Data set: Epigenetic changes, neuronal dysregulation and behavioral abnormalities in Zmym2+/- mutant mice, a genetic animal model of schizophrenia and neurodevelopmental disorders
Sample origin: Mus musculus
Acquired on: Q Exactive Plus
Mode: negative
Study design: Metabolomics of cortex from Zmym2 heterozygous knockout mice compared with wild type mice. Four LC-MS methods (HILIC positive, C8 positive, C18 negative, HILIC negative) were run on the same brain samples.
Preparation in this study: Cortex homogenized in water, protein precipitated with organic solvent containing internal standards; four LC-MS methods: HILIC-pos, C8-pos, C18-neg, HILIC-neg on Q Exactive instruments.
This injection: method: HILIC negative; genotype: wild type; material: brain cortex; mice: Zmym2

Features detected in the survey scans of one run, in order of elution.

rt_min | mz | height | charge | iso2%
14.15 | 99.009 | 1.4e5 | - | -
14.16 | 89.024 | 1.0e6 | - | -
14.19 | 136.937 | 3.5e5 | - | -
14.19 | 73.030 | 2.4e5 | - | -
14.19 | 96.960 | 2.4e5 | - | -
14.23 | 73.030 | 2.4e5 | - | -
14.23 | 130.087 | 1.6e5 | - | -
14.23 | 96.960 | 2.1e5 | - | -
14.24 | 406.015 | 1.4e5 | - | -
14.25 | 280.498 | 2.6e5 | - | -
14.25 | 227.202 | 1.7e5 | - | -
14.26 | 405.012 | 6.6e5 | - | -
14.26 | 136.937 | 3.3e5 | - | -
14.26 | 279.996 | 9.6e5 | - | -
14.27 | 78.967 | 1.3e5 | - | -
14.27 | 156.944 | 1.6e6 | - | -
14.27 | 180.981 | 1.6e6 | - | -
14.27 | 99.009 | 1.5e5 | - | -
14.28 | 140.986 | 3.2e5 | - | -
14.28 | 96.960 | 1.9e5 | - | -
14.29 | 79.957 | 2.2e5 | - | -
14.29 | 265.148 | 6.4e5 | - | -
14.29 | 78.959 | 1.3e5 | - | -
14.30 | 73.030 | 2.6e5 | - | -
14.30 | 511.328 | 2.5e5 | - | -
14.32 | 156.944 | 1.7e6 | - | -
14.32 | 249.023 | 2.4e5 | - | -
14.32 | 408.285 | 1.5e5 | - | -
14.33 | 89.024 | 8.0e5 | - | -
14.33 | 95.980 | 1.5e5 | - | -
14.34 | 156.944 | 1.6e6 | - | -
14.34 | 449.292 | 2.4e5 | - | -
14.34 | 89.024 | 8.1e5 | - | -
14.35 | 73.030 | 2.7e5 | - | -
14.35 | 172.952 | 1.9e5 | - | -
14.36 | 434.300 | 2.3e5 | - | -
14.36 | 390.255 | 2.6e5 | - | -
14.37 | 407.282 | 6.8e5 | - | -
14.37 | 433.297 | 9.3e5 | - | -
14.37 | 172.951 | 2.0e5 | - | -
14.37 | 136.937 | 3.6e5 | - | -
14.38 | 297.153 | 2.6e5 | 1 | -
14.38 | 73.029 | 2.4e5 | - | -
14.39 | 99.009 | 1.3e5 | - | -
14.40 | 172.966 | 1.9e5 | - | -
14.41 | 154.954 | 1.6e5 | - | -
14.41 | 89.024 | 8.0e5 | - | -
14.41 | 293.180 | 6.1e5 | 1 | 6
14.42 | 73.030 | 2.5e5 | - | -
14.42 | 172.950 | 2.0e5 | - | -
14.42 | 123.992 | 1.5e5 | - | -
14.43 | 311.169 | 9.2e5 | - | -
14.43 | 79.957 | 2.5e5 | - | -
14.43 | 281.249 | 2.3e5 | 1 | -
14.44 | 312.173 | 1.7e5 | - | -
14.45 | 89.024 | 7.5e5 | - | -
14.45 | 269.249 | 2.5e5 | - | -
14.45 | 96.976 | 1.8e5 | - | -
14.46 | 172.966 | 1.7e5 | - | -
14.47 | 325.185 | 9.2e5 | 1 | 5
14.47 | 73.029 | 2.5e5 | - | -
14.47 | 108.996 | 6.1e5 | - | -
14.48 | 73.030 | 2.7e5 | - | -
14.49 | 172.950 | 1.7e5 | - | -
14.50 | 339.201 | 3.7e5 | 1 | 4
14.51 | 79.957 | 2.4e5 | - | -
14.51 | 123.992 | 2.2e5 | - | -
14.52 | 78.967 | 1.9e5 | - | -
14.53 | 156.944 | 1.5e6 | - | -
14.53 | 155.002 | 4.5e5 | - | -
14.53 | 172.966 | 1.9e5 | - | -
14.53 | 124.972 | 1.4e5 | - | -
14.54 | 108.996 | 8.0e5 | - | -
14.54 | 90.986 | 3.5e5 | - | -
14.54 | 95.980 | 1.8e5 | - | -
14.55 | 73.030 | 2.6e5 | - | -
14.57 | 108.996 | 7.1e5 | - | -
14.58 | 123.992 | 1.6e5 | - | -
14.58 | 172.952 | 1.7e5 | - | -
14.59 | 136.937 | 3.3e5 | - | -
14.60 | 123.992 | 1.8e5 | - | -
14.61 | 73.030 | 2.4e5 | - | -
14.61 | 172.950 | 2.0e5 | - | -
14.62 | 108.996 | 1.0e6 | - | -
14.63 | 90.986 | 4.7e5 | - | -
14.63 | 77.970 | 2.9e5 | - | -
14.64 | 154.942 | 1.6e5 | - | -
14.65 | 156.944 | 1.4e6 | - | -
14.65 | 123.991 | 1.9e5 | - | -
14.65 | 172.966 | 1.6e5 | - | -
14.65 | 73.030 | 2.7e5 | - | -
14.65 | 172.950 | 1.7e5 | - | -
14.66 | 89.024 | 6.9e5 | - | -
14.66 | 123.992 | 2.0e5 | - | -
14.68 | 77.970 | 2.8e5 | - | -
14.69 | 172.951 | 1.6e5 | - | -
14.69 | 89.024 | 5.4e5 | - | -
14.69 | 172.966 | 1.7e5 | - | -
14.70 | 123.991 | 2.0e5 | - | -
14.70 | 90.986 | 4.7e5 | - | -
14.70 | 73.030 | 2.7e5 | - | -
14.71 | 95.980 | 2.1e5 | - | -
14.71 | 77.970 | 3.0e5 | - | -
14.72 | 89.024 | 5.9e5 | - | -
14.74 | 123.992 | 2.1e5 | - | -
14.75 | 90.986 | 5.6e5 | - | -
14.75 | 172.950 | 1.5e5 | - | -
14.76 | 73.030 | 2.5e5 | - | -
14.77 | 90.986 | 5.4e5 | - | -
14.77 | 136.937 | 2.9e5 | - | -
14.79 | 77.970 | 2.8e5 | - | -
14.79 | 172.966 | 1.5e5 | - | -
14.79 | 136.937 | 2.7e5 | - | -
14.80 | 124.999 | 1.9e5 | - | -
14.80 | 123.991 | 2.2e5 | - | -
14.81 | 253.021 | 3.1e5 | - | -
14.81 | 136.937 | 3.1e5 | - | -
14.81 | 172.950 | 1.6e5 | - | -
14.81 | 172.952 | 1.5e5 | - | -
14.82 | 248.974 | 1.0e6 | 1 | -
14.82 | 95.980 | 1.8e5 | - | -
14.83 | 156.944 | 1.3e6 | - | -
14.83 | 73.030 | 2.8e5 | - | -
14.83 | 123.991 | 2.2e5 | - | -
14.85 | 90.986 | 6.4e5 | - | -
14.86 | 123.992 | 2.5e5 | - | -
14.87 | 77.970 | 3.0e5 | - | -
14.87 | 172.966 | 1.3e5 | - | -
14.88 | 124.999 | 1.8e5 | - | -
14.90 | 95.980 | 1.9e5 | - | -
14.90 | 89.024 | 5.1e5 | - | -
14.91 | 156.944 | 1.4e6 | - | -
14.91 | 172.950 | 1.5e5 | - | -
14.91 | 123.992 | 2.5e5 | - | -
14.94 | 95.980 | 1.6e5 | - | -
14.95 | 124.999 | 2.0e5 | - | -
14.96 | 89.024 | 5.9e5 | - | -
14.96 | 77.970 | 3.0e5 | - | -
14.97 | 123.991 | 2.4e5 | - | -
14.97 | 156.944 | 1.3e6 | - | -
14.97 | 73.030 | 2.7e5 | - | -
14.97 | 124.999 | 2.2e5 | - | -
14.98 | 154.942 | 1.4e5 | - | -
14.99 | 95.980 | 1.6e5 | - | -
14.99 | 90.986 | 8.6e5 | - | -
15.00 | 123.991 | 2.6e5 | - | -
15.03 | 123.012 | 2.0e5 | - | -
15.04 | 89.024 | 4.8e5 | - | -
15.04 | 123.992 | 2.7e5 | - | -
15.04 | 77.970 | 3.4e5 | - | -
15.05 | 90.986 | 9.1e5 | - | -
15.06 | 73.030 | 2.6e5 | - | -
15.06 | 136.937 | 2.6e5 | - | -
15.07 | 123.012 | 2.2e5 | - | -
15.08 | 90.986 | 1.1e6 | - | -
15.08 | 95.980 | 1.8e5 | - | -
15.09 | 89.024 | 4.8e5 | - | -
15.09 | 77.970 | 3.3e5 | - | -
15.10 | 123.992 | 2.7e5 | - | -
15.11 | 122.976 | 1.2e6 | - | -
15.11 | 172.966 | 1.3e5 | - | -
15.11 | 73.030 | 2.7e5 | - | -
15.12 | 155.947 | 1.7e6 | - | -
15.12 | 124.999 | 2.4e5 | - | -
15.13 | 77.970 | 3.7e5 | - | -
15.15 | 123.012 | 3.2e5 | - | -
15.15 | 95.980 | 1.7e5 | - | -
15.17 | 95.980 | 1.5e5 | - | -
15.18 | 123.992 | 3.0e5 | - | -
15.18 | 73.030 | 2.6e5 | - | -
15.18 | 124.999 | 2.4e5 | - | -
15.20 | 77.970 | 3.8e5 | - | -
15.20 | 95.980 | 1.7e5 | - | -
15.21 | 123.012 | 3.5e5 | - | -
15.22 | 123.992 | 2.6e5 | - | -
15.22 | 89.024 | 4.4e5 | - | -
15.23 | 77.970 | 3.6e5 | - | -
15.24 | 155.947 | 1.5e6 | - | -
15.26 | 136.937 | 2.3e5 | - | -
15.26 | 97.988 | 1.4e5 | - | -
15.26 | 90.986 | 1.5e6 | - | -
15.26 | 156.944 | 9.8e5 | - | -
15.26 | 77.970 | 3.5e5 | - | -
15.27 | 123.992 | 2.8e5 | - | -
15.29 | 73.030 | 2.7e5 | - | -
15.29 | 123.012 | 4.7e5 | - | -
15.29 | 123.992 | 2.7e5 | - | -
15.29 | 124.999 | 2.5e5 | - | -
15.30 | 136.937 | 2.1e5 | - | -
15.31 | 90.986 | 1.5e6 | - | -
15.32 | 136.937 | 2.3e5 | - | -
15.32 | 77.970 | 3.9e5 | - | -
15.32 | 124.999 | 2.4e5 | - | -
15.33 | 193.054 | 2.4e5 | - | -
15.34 | 155.947 | 1.5e6 | - | -
15.34 | 73.030 | 2.7e5 | - | -
15.36 | 122.976 | 9.2e5 | - | -
15.36 | 123.012 | 5.3e5 | - | -
15.36 | 123.057 | 1.5e5 | - | -
15.36 | 123.992 | 2.7e5 | - | -
15.37 | 89.024 | 3.9e5 | 1 | 7
15.37 | 124.999 | 2.4e5 | - | -
15.37 | 136.937 | 2.1e5 | - | -
15.38 | 254.961 | 1.5e5 | - | -
15.39 | 95.980 | 1.8e5 | - | -
15.39 | 122.976 | 9.3e5 | - | -
15.39 | 123.012 | 6.3e5 | - | -
15.39 | 78.967 | 2.9e5 | - | -
15.39 | 73.030 | 2.6e5 | 1 | -
15.39 | 136.937 | 2.2e5 | - | -
15.40 | 123.057 | 1.4e5 | - | -
15.41 | 77.970 | 4.0e5 | - | -
15.42 | 73.030 | 2.6e5 | - | -
15.43 | 155.947 | 1.4e6 | - | -
15.44 | 156.944 | 8.8e5 | - | -
15.44 | 123.012 | 7.1e5 | - | -
15.44 | 124.999 | 2.6e5 | - | -
15.44 | 95.980 | 1.7e5 | - | -
15.44 | 123.057 | 1.7e5 | - | -
15.46 | 77.970 | 4.0e5 | - | -
15.47 | 100.934 | 1.5e5 | - | -
15.48 | 130.087 | 1.4e5 | - | -
15.49 | 124.999 | 2.3e5 | - | -
15.50 | 123.992 | 2.6e5 | - | -
15.50 | 100.934 | 1.3e5 | - | -
15.51 | 110.993 | 1.4e5 | - | -
15.53 | 73.030 | 2.4e5 | - | -
15.54 | 123.057 | 1.8e5 | - | -
15.54 | 95.980 | 1.4e5 | - | -
15.54 | 123.992 | 2.7e5 | - | -
15.54 | 124.999 | 2.6e5 | - | -
15.54 | 136.937 | 2.3e5 | 1 | -
15.57 | 123.057 | 2.0e5 | - | -
15.57 | 112.052 | 5.1e5 | - | -
15.58 | 110.993 | 1.7e5 | - | -
15.58 | 100.934 | 1.5e5 | - | -
15.58 | 95.980 | 1.5e5 | - | -
15.58 | 122.976 | 6.7e5 | - | -
15.58 | 77.970 | 4.3e5 | - | -
15.60 | 124.999 | 2.5e5 | - | -
15.60 | 136.937 | 2.1e5 | - | -
15.60 | 123.056 | 1.8e5 | - | -
15.61 | 77.970 | 4.1e5 | - | -
15.61 | 123.056 | 2.1e5 | - | -
15.62 | 123.992 | 2.8e5 | - | -
15.63 | 136.937 | 1.9e5 | - | -
15.63 | 155.947 | 1.2e6 | - | -
15.63 | 73.030 | 2.7e5 | - | -
15.64 | 100.934 | 1.5e5 | - | -
15.65 | 89.024 | 3.7e5 | - | -
15.65 | 123.056 | 2.2e5 | - | -
15.66 | 124.999 | 2.8e5 | - | -
15.66 | 123.012 | 1.3e6 | - | -
15.67 | 110.993 | 1.6e5 | - | -
15.68 | 177.040 | 3.6e5 | - | -
15.68 | 123.992 | 2.7e5 | - | -
15.68 | 123.056 | 2.3e5 | - | -
15.68 | 136.937 | 2.0e5 | - | -
15.68 | 208.069 | 1.5e5 | - | -
15.69 | 91.985 | 1.5e5 | - | -
15.71 | 123.012 | 1.3e6 | - | -
15.72 | 123.057 | 2.5e5 | 1 | -
15.74 | 122.976 | 5.9e5 | - | -
15.74 | 73.030 | 2.7e5 | - | -
15.74 | 208.073 | 2.3e5 | - | -
15.74 | 123.056 | 2.3e5 | - | -
15.75 | 123.992 | 3.0e5 | - | -
15.75 | 176.043 | 5.0e5 | - | -
15.75 | 77.970 | 4.5e5 | - | -
15.75 | 110.993 | 1.8e5 | - | -
15.76 | 89.024 | 3.7e5 | - | -
15.77 | 124.999 | 2.8e5 | 1 | -
15.77 | 194.940 | 1.9e5 | - | -
15.78 | 123.057 | 2.4e5 | - | -
15.79 | 123.012 | 1.5e6 | - | -
15.79 | 176.047 | 6.5e5 | - | -
15.79 | 187.973 | 5.2e5 | 1 | -
15.79 | 136.937 | 1.9e5 | - | -
15.79 | 97.988 | 1.4e5 | - | -
15.80 | 122.976 | 5.2e5 | - | -
15.81 | 176.043 | 4.9e5 | - | -
15.81 | 123.057 | 3.0e5 | - | -
15.82 | 155.947 | 1.1e6 | - | -
15.82 | 73.030 | 2.7e5 | - | -
15.83 | 112.052 | 5.7e5 | - | -
15.83 | 95.980 | 1.5e5 | - | -
15.84 | 136.937 | 2.0e5 | - | -
15.85 | 156.944 | 7.1e5 | - | -
15.85 | 182.979 | 3.8e5 | - | -
15.86 | 91.985 | 1.9e5 | - | -
15.86 | 123.057 | 2.8e5 | - | -
15.86 | 110.993 | 2.0e5 | - | -
15.86 | 97.988 | 1.4e5 | - | -
15.87 | 119.017 | 4.9e5 | - | -
15.87 | 73.030 | 2.4e5 | - | -
15.87 | 123.992 | 3.0e5 | - | -
15.88 | 124.999 | 3.1e5 | - | -
15.89 | 169.963 | 4.3e5 | - | -
15.89 | 136.937 | 1.8e5 | - | -
15.89 | 97.988 | 1.4e5 | - | -
15.89 | 201.989 | 1.3e5 | - | -
15.89 | 109.996 | 3.1e5 | - | -
15.91 | 246.941 | 5.5e5 | - | -
15.91 | 73.030 | 2.3e5 | - | -
15.91 | 314.874 | 1.7e5 | - | -
15.92 | 77.970 | 4.8e5 | - | -
15.92 | 78.967 | 3.4e5 | - | -
15.92 | 285.047 | 2.9e5 | - | -
15.92 | 155.947 | 1.1e6 | - | -
15.92 | 123.057 | 2.9e5 | - | -
15.92 | 170.960 | 2.8e5 | - | -
15.93 | 118.993 | 2.5e5 | - | -
15.94 | 123.992 | 3.2e5 | - | -
15.94 | 97.988 | 1.4e5 | - | -
15.94 | 139.015 | 1.4e6 | - | -
15.94 | 146.966 | 3.7e5 | - | -
15.94 | 124.999 | 2.9e5 | - | -
15.94 | 110.993 | 1.8e5 | - | -
15.95 | 200.990 | 1.2e6 | - | -
15.95 | 77.970 | 4.7e5 | - | -
15.95 | 123.057 | 3.3e5 | - | -
15.95 | 73.030 | 2.6e5 | 1 | -
15.95 | 155.010 | 1.7e5 | - | -
15.96 | 188.971 | 3.4e5 | - | -
15.96 | 123.992 | 2.9e5 | - | -
15.96 | 110.993 | 1.8e5 | - | -
15.96 | 100.934 | 1.3e5 | - | -
15.97 | 112.052 | 8.6e5 | - | -
15.97 | 116.072 | 1.4e5 | - | -
